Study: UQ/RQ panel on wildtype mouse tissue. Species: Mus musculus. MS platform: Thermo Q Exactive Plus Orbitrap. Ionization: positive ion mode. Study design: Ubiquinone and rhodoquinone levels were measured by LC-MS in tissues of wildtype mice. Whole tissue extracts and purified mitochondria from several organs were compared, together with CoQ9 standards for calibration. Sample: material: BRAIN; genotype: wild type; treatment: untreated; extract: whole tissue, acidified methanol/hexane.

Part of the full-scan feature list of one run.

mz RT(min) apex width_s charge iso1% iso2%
862.516 2.92 3.3e4 3 - - -
872.566 2.92 2.6e4 1 - - -
883.526 2.92 2.0e4 1 - - -
740.521 2.92 3.4e4 7 - - -
824.610 2.92 2.1e4 2 - - -
850.558 2.92 3.5e4 11 - - -
861.515 2.92 3.1e4 10 - - -
878.541 2.93 2.6e4 2 - - -
882.511 2.93 2.1e4 5 - - -
773.615 2.93 2.3e4 1 - - -
821.588 2.94 3.3e4 1 - - -
851.556 2.94 2.6e4 1 - - -
708.500 2.94 2.4e4 4 - - -
760.296 2.94 3.6e4 3 - - -
760.873 2.94 4.0e4 1 - - -
767.551 2.94 3.5e4 2 - - -
854.578 2.94 3.2e4 3 - - -
890.480 2.95 2.2e4 3 - - -
863.540 2.95 2.2e4 10 1 78 -
765.617 2.95 2.0e4 18 - - -
906.600 2.95 3.8e4 13 - - -
803.565 2.95 2.3e4 3 - - -
877.566 2.95 2.7e4 1 - - -
654.551 2.95 2.0e4 47 - - -
910.543 2.96 3.5e4 33 - - -
817.568 2.96 2.9e4 2 - - -
822.539 2.96 3.2e4 2 - - -
872.556 2.96 2.8e4 13 - - -
868.531 2.96 2.4e4 38 - - -
760.874 2.97 4.0e4 2 - - -
740.526 2.97 2.6e4 1 1 48 -
826.569 2.97 3.0e4 13 - - -
821.584 2.97 2.9e4 4 - - -
760.297 2.98 3.7e4 2 - - -
805.567 2.98 3.5e4 7 - - -
641.365 2.98 2.2e4 4 - - -
685.393 2.99 2.1e4 1 - - -
721.580 2.99 2.8e4 7 - - -
912.560 3.00 2.0e4 14 - - -
826.579 3.00 2.8e4 4 - - -
606.550 3.02 4.6e4 79 - - -
907.515 3.02 2.2e4 8 - - -
740.526 3.03 3.2e4 7 - - -
788.915 3.04 2.1e4 3 - - -
855.565 3.04 2.1e4 7 - - -
851.559 3.06 2.0e4 7 - - -
882.495 3.07 3.6e4 9 - - -
902.563 3.08 3.0e4 11 - - -
827.568 3.08 2.0e4 24 - - -
802.566 3.09 4.1e4 17 1 59 -
760.295 3.09 3.8e4 7 1 60 -
907.497 3.09 3.1e4 12 - - -
772.585 3.10 7.6e4 19 - - -
831.563 3.10 2.1e4 5 - - -
708.504 3.11 2.3e4 11 - - -
749.577 3.13 3.8e4 13 - - -
906.505 3.13 2.8e4 7 - - -
824.594 3.13 2.0e4 8 - - -
767.552 3.14 3.9e4 12 - - -
882.513 3.14 2.5e4 15 - - -
846.535 3.14 2.0e4 6 - - -
740.522 3.18 3.3e4 26 - - -
819.582 3.18 2.6e4 5 - - -
868.525 3.18 2.5e4 6 - - -
863.538 3.18 2.3e4 15 - - -
892.504 3.18 2.3e4 15 - - -
721.571 3.19 3.0e4 37 - - -
630.549 3.19 2.3e4 52 - - -
817.559 3.20 3.5e4 57 - - -
851.544 3.20 2.1e4 7 - - -
886.548 3.21 4.2e4 22 - - -
819.597 3.22 3.6e4 6 - - -
845.525 3.22 3.3e4 24 - - -
822.533 3.24 2.9e4 8 - - -
814.517 3.25 3.4e4 2 - - -
883.522 3.25 2.2e4 7 - - -
708.503 3.26 2.3e4 6 1 53 -
772.578 3.27 7.0e4 12 - - -
877.548 3.27 3.0e4 8 - - -
760.213 3.27 2.1e4 4 - - -
852.506 3.27 2.1e4 9 - - -
816.531 3.28 4.3e4 3 - - -
788.915 3.28 2.5e4 21 - - -
872.557 3.30 2.5e4 13 - - -
907.515 3.30 2.2e4 13 - - -
749.579 3.31 3.3e4 26 - - -
877.561 3.31 3.3e4 13 - - -
891.483 3.31 2.0e4 16 - - -
816.541 3.32 4.3e4 8 - - -
842.575 3.32 3.6e4 13 - - -
902.562 3.32 3.1e4 4 - - -
773.599 3.32 2.4e4 26 - - -
882.507 3.32 2.2e4 13 - - -
861.505 3.33 3.0e4 6 - - -
821.569 3.34 2.2e4 10 - - -
911.550 3.35 2.2e4 38 - - -
822.557 3.38 2.6e4 4 - - -
906.606 3.38 2.3e4 7 - - -
912.546 3.38 2.1e4 9 - - -
906.495 3.39 2.3e4 16 - - -
862.524 3.40 4.1e4 39 - - -
875.489 3.40 4.0e4 51 - - -
883.519 3.41 2.1e4 11 - - -
802.558 3.43 4.0e4 30 - - -
890.447 3.43 3.2e4 7 - - -
902.589 3.44 4.3e4 16 - - -
822.542 3.44 3.6e4 3 - - -
863.540 3.45 2.2e4 3 - - -
821.567 3.46 2.1e4 11 - - -
655.565 3.47 3.3e4 27 - - -
760.874 3.50 5.1e4 37 - - -
877.552 3.50 3.4e4 10 - - -
742.585 3.51 5.1e4 8 1 51 -
890.469 3.52 3.3e4 10 - - -
881.506 3.53 4.8e4 120 - - -
861.521 3.55 2.6e4 5 - - -
861.496 3.56 3.0e4 11 - - -
842.577 3.57 3.8e4 21 - - -
902.562 3.58 3.4e4 9 1 74 -
878.543 3.58 2.5e4 12 - - -
874.485 3.59 6.7e4 70 - - -
886.545 3.59 4.3e4 25 - - -
821.579 3.60 2.3e4 3 - - -
819.594 3.61 4.1e4 24 - - -
863.542 3.61 2.3e4 7 1 88 -
848.553 3.62 3.3e4 52 - - -
772.582 3.65 5.9e4 12 - - -
625.517 3.66 6.9e4 122 - - -
876.559 3.66 6.0e4 94 - - -
861.523 3.66 2.8e4 13 - - -
846.536 3.66 2.4e4 33 - - -
912.552 3.66 2.2e4 9 - - -
823.548 3.67 2.2e4 22 - - -
760.875 3.68 5.1e4 4 - - -
816.542 3.68 4.6e4 19 - - -
862.527 3.68 3.7e4 20 1 65 -
701.570 3.68 2.3e4 9 - - -
877.559 3.69 3.6e4 20 - - -
860.499 3.70 7.7e4 68 - - -
892.509 3.70 2.5e4 15 - - -
867.535 3.70 2.1e4 11 - - -
794.063 3.70 2.0e4 7 - - -
700.577 3.71 3.8e4 4 - - -
890.650 3.71 3.4e4 5 1 47 -
866.534 3.71 2.2e4 4 - - -
722.554 3.71 2.1e4 4 - - -
626.521 3.73 3.8e4 111 - - -
918.541 3.73 3.1e4 64 - - -
878.539 3.73 2.4e4 9 - - -
880.502 3.74 6.6e4 127 - - -
749.600 3.74 4.2e4 10 - - -
851.554 3.74 2.3e4 10 - - -
900.549 3.75 2.2e4 14 - - -
902.591 3.76 3.8e4 11 - - -
906.507 3.76 3.3e4 26 1 72 -
836.212 3.76 2.9e4 10 - - -
825.545 3.76 2.0e4 6 - - -
850.557 3.77 4.6e4 53 - - -
600.504 3.77 2.9e4 80 - - -
844.527 3.78 6.4e4 81 - - -
799.542 3.78 5.2e4 2 - - -
816.566 3.80 4.0e4 5 - - -
886.550 3.83 3.9e4 13 - - -
862.541 3.83 2.8e4 6 - - -
866.534 3.83 2.1e4 4 - - -
821.571 3.84 2.7e4 5 - - -
802.567 3.84 2.7e4 4 - - -
908.519 3.84 2.6e4 52 - - -
726.539 3.86 3.3e4 8 - - -
738.577 3.86 2.6e4 6 - - -
623.502 3.87 2.6e4 102 - - -
928.770 3.88 5.2e4 7 - - -
799.554 3.89 6.4e4 9 1 69 -
742.564 3.89 2.2e4 12 - - -
826.572 3.90 4.1e4 17 - - -
902.566 3.90 3.6e4 10 - - -
734.842 3.91 6.0e4 18 - - -
860.615 3.92 6.6e4 5 1 65 -
782.272 3.92 6.0e4 17 - - -
842.578 3.92 3.5e4 6 - - -
782.330 3.93 4.8e4 12 - - -
765.608 3.93 4.6e4 19 - - -
880.512 3.93 3.8e4 8 - - -
788.917 3.94 5.3e4 17 - - -
782.805 3.94 4.5e4 8 - - -
734.298 3.95 5.6e4 17 - - -
761.359 3.95 5.4e4 4 - - -
862.640 3.95 3.1e4 6 - - -
820.603 3.96 7.4e4 5 - - -
796.742 3.96 2.8e4 5 - - -
860.633 3.97 6.6e4 16 - - -
721.579 3.97 5.3e4 19 - - -
900.749 3.97 2.9e4 14 - - -
782.868 3.98 5.7e4 14 - - -
695.503 3.98 4.1e4 5 - - -
800.604 3.99 4.9e4 11 - - -
954.789 3.99 4.4e4 14 - - -
717.563 4.00 6.3e4 19 - - -
822.601 4.00 4.7e4 8 - - -
864.645 4.00 4.0e4 11 - - -
821.591 4.01 4.5e4 12 - - -
672.522 4.02 4.7e4 5 - - -
671.499 4.02 3.3e4 6 - - -
693.528 4.02 2.7e4 4 - - -
839.646 4.03 7.5e4 12 - - -
824.616 4.03 5.2e4 10 - - -
872.712 4.03 2.4e4 4 - - -
902.753 4.05 4.0e4 15 1 67 -
761.359 4.05 3.9e4 4 - - -
648.477 4.05 3.7e4 4 - - -
742.570 4.06 3.3e4 21 - - -
679.481 4.07 4.3e4 13 - - -
802.615 4.07 2.9e4 5 - - -
661.497 4.07 2.3e4 7 - - -
840.538 4.09 7.0e4 9 - - -
820.610 4.09 5.8e4 4 - - -
627.544 4.09 5.5e4 4 - - -
864.661 4.09 2.7e4 6 - - -
938.454 4.09 2.5e4 4 - - -
600.471 4.10 6.6e4 19 - - -
818.592 4.10 4.9e4 4 - - -
658.509 4.11 4.6e4 19 - - -
674.511 4.11 2.1e4 8 - - -
764.526 4.12 4.8e4 3 1 74 -
614.484 4.14 5.4e4 10 - - -
693.524 4.14 4.2e4 8 2 94 -
838.649 4.14 3.9e4 6 - - -
698.527 4.14 3.5e4 12 - - -
660.491 4.14 3.4e4 17 - - -
878.498 4.14 3.1e4 7 - - -
920.700 4.14 2.1e4 8 - - -
722.507 4.15 7.8e4 9 1 41 -
680.476 4.15 7.7e4 21 1 49 -
644.500 4.15 7.0e4 25 - - -
688.522 4.15 5.8e4 25 - - -
606.459 4.15 4.0e4 7 - - -
616.466 4.15 3.9e4 23 - - -
619.962 4.15 3.7e4 11 - - -
626.488 4.15 3.1e4 6 - - -
694.515 4.15 2.6e4 7 - - -
696.512 4.15 2.3e4 6 1 71 -
687.549 4.16 2.6e4 4 - - -
670.525 4.16 2.6e4 4 - - -
867.650 4.16 2.5e4 2 - - -
907.525 4.16 2.3e4 4 - - -
613.510 4.16 2.0e4 10 - - -
700.552 4.17 5.6e4 9 - - -
935.554 4.17 4.5e4 3 - - -
606.972 4.17 2.9e4 7 2 69 -
802.602 4.17 2.5e4 6 - - -
631.623 4.17 2.3e4 7 - - -
752.057 4.18 3.1e4 6 - - -
880.636 4.18 2.9e4 3 1 67 -
781.083 4.18 2.7e4 9 - - -
611.627 4.18 2.6e4 11 - - -
648.482 4.19 7.6e4 11 1 42 -
612.506 4.19 6.0e4 14 - - -
857.521 4.19 5.9e4 10 - - -
738.514 4.19 2.5e4 5 - - -
844.628 4.19 2.3e4 7 - - -
630.496 4.19 2.1e4 4 - - -
677.500 4.20 7.6e4 12 - - -
693.540 4.20 4.4e4 5 - - -
689.525 4.20 3.0e4 18 - - -
615.484 4.20 2.5e4 15 - - -
801.475 4.21 3.1e4 4 - - -
701.565 4.21 2.9e4 5 - - -
638.550 4.21 2.3e4 6 - - -
619.456 4.22 5.3e4 11 - - -
648.982 4.22 5.0e4 12 - - -
635.484 4.22 4.3e4 4 2 70 -
694.032 4.22 3.5e4 4 - - -
665.012 4.22 3.4e4 5 - - -
819.602 4.22 3.3e4 17 - - -
610.500 4.22 3.2e4 12 - - -
905.532 4.23 6.5e4 6 - - -
707.025 4.23 5.7e4 12 - - -
880.631 4.23 5.1e4 6 - - -
640.543 4.23 4.3e4 10 - - -
771.600 4.23 3.6e4 6 - - -
968.651 4.23 3.2e4 13 - - -
670.517 4.23 3.2e4 5 - - -
924.624 4.23 3.1e4 8 - - -
654.513 4.23 3.0e4 4 - - -
601.474 4.23 2.8e4 16 - - -
670.411 4.23 2.7e4 5 - - -
956.731 4.23 2.5e4 11 - - -
925.646 4.23 2.3e4 9 - - -
671.518 4.23 2.2e4 14 - - -
685.521 4.23 2.0e4 11 - - -
678.003 4.24 5.5e4 11 - - -
765.066 4.24 5.4e4 10 1 31 -
614.477 4.24 4.3e4 6 - - -
794.086 4.24 4.1e4 12 1 27 -
884.703 4.24 3.5e4 4 1 67 -
645.503 4.24 3.4e4 20 - - -
879.290 4.24 2.9e4 6 - - -
607.392 4.24 2.9e4 2 - - -
882.669 4.24 2.5e4 5 1 62 -
724.599 4.24 2.3e4 4 - - -
860.658 4.24 2.3e4 6 - - -
916.675 4.24 2.2e4 6 - - -
736.044 4.25 5.4e4 12 2 126 -
675.517 4.25 2.6e4 11 - - -
659.516 4.25 2.5e4 10 - - -
721.569 4.26 7.0e4 4 - - -
858.681 4.26 3.1e4 6 - - -
823.106 4.26 3.0e4 11 1 35 -
910.696 4.26 3.0e4 6 - - -
928.721 4.26 2.6e4 2 - - -
817.603 4.26 2.0e4 7 - - -
603.966 4.27 7.5e4 14 2 53 -
863.641 4.27 3.5e4 13 - - -
851.630 4.27 3.3e4 9 2 66 -
624.550 4.27 3.0e4 6 - - -
839.642 4.27 3.0e4 3 - - -
644.603 4.27 2.8e4 2 - - -
674.512 4.27 2.2e4 4 - - -
704.522 4.27 2.0e4 8 - - -
810.114 4.27 2.0e4 5 - - -
618.585 4.28 5.9e4 6 - - -
923.602 4.28 5.3e4 14 - - -
837.595 4.28 4.4e4 3 - - -
946.725 4.28 3.9e4 18 - - -
902.698 4.28 3.7e4 7 - - -
742.578 4.28 3.0e4 11 - - -
862.650 4.28 2.9e4 5 - - -
617.466 4.28 2.0e4 12 - - -
801.676 4.29 7.1e4 6 - - -
684.550 4.29 4.5e4 7 - - -
682.516 4.29 4.3e4 4 1 53 -
909.689 4.29 4.1e4 9 - - -
912.717 4.29 3.4e4 5 - - -
866.688 4.29 3.2e4 7 - - -
770.601 4.29 3.1e4 4 - - -
908.682 4.29 3.0e4 10 - - -
701.549 4.29 2.8e4 8 - - -
845.520 4.29 2.8e4 16 - - -
727.409 4.29 2.7e4 6 - - -
622.545 4.29 2.7e4 12 - - -
929.716 4.29 2.6e4 12 - - -
683.518 4.29 2.4e4 13 - - -
938.734 4.29 2.4e4 4 - - -
601.464 4.29 2.4e4 5 - - -
713.560 4.29 2.1e4 8 - - -
881.297 4.29 2.1e4 4 - - -
631.519 4.30 7.1e4 4 - - -
849.671 4.30 5.9e4 6 - - -
838.630 4.30 5.1e4 7 - - -
610.623 4.30 5.1e4 6 - - -
879.588 4.30 4.7e4 17 - - -
614.489 4.30 3.4e4 12 - - -
843.686 4.30 2.3e4 5 - - -
715.568 4.30 2.2e4 12 - - -
952.687 4.30 2.2e4 16 - - -
705.490 4.30 2.0e4 7 - - -
953.705 4.30 1.9e4 10 - - -
738.637 4.31 6.7e4 6 1 43 27
610.629 4.31 5.0e4 15 - - -
602.592 4.31 4.5e4 4 - - -
868.695 4.31 4.3e4 6 - - -
652.557 4.31 4.3e4 6 - - -
638.575 4.31 4.0e4 6 1 58 -
673.531 4.31 3.3e4 8 - - -
692.032 4.31 3.2e4 10 - - -
867.702 4.31 3.1e4 4 - - -
659.528 4.31 2.9e4 11 - - -
680.583 4.31 2.8e4 6 1 69 -
696.607 4.31 2.8e4 6 - - -
973.740 4.31 2.7e4 6 - - -
897.732 4.31 2.7e4 8 - - -
670.534 4.31 2.6e4 6 1 61 -
714.556 4.31 2.6e4 7 - - -
615.499 4.31 2.6e4 3 - - -
630.503 4.31 2.6e4 15 - - -
668.595 4.31 2.5e4 5 - - -
919.734 4.31 2.5e4 7 - - -
931.689 4.31 2.3e4 12 - - -
870.698 4.31 2.2e4 6 - - -
947.703 4.31 2.1e4 7 - - -
695.611 4.31 2.0e4 12 - - -
975.732 4.31 2.0e4 15 - - -
737.558 4.32 4.7e4 2 - - -
934.613 4.32 4.0e4 5 - - -
624.561 4.32 3.2e4 9 1 44 -
663.014 4.32 3.2e4 11 - - -
912.731 4.32 2.9e4 13 - - -
724.635 4.32 2.8e4 8 - - -
936.721 4.32 2.6e4 11 - - -
892.703 4.32 2.4e4 7 - - -
883.701 4.32 2.4e4 4 - - -
918.719 4.32 2.2e4 11 - - -
766.665 4.33 4.9e4 6 - - -
957.717 4.33 2.1e4 13 - - -
969.662 4.33 2.0e4 8 - - -
847.638 4.34 6.6e4 5 - - -
758.612 4.34 4.3e4 2 1 71 -
949.551 4.34 4.2e4 16 - - -
968.636 4.34 3.3e4 4 - - -
766.533 4.34 3.0e4 9 - - -
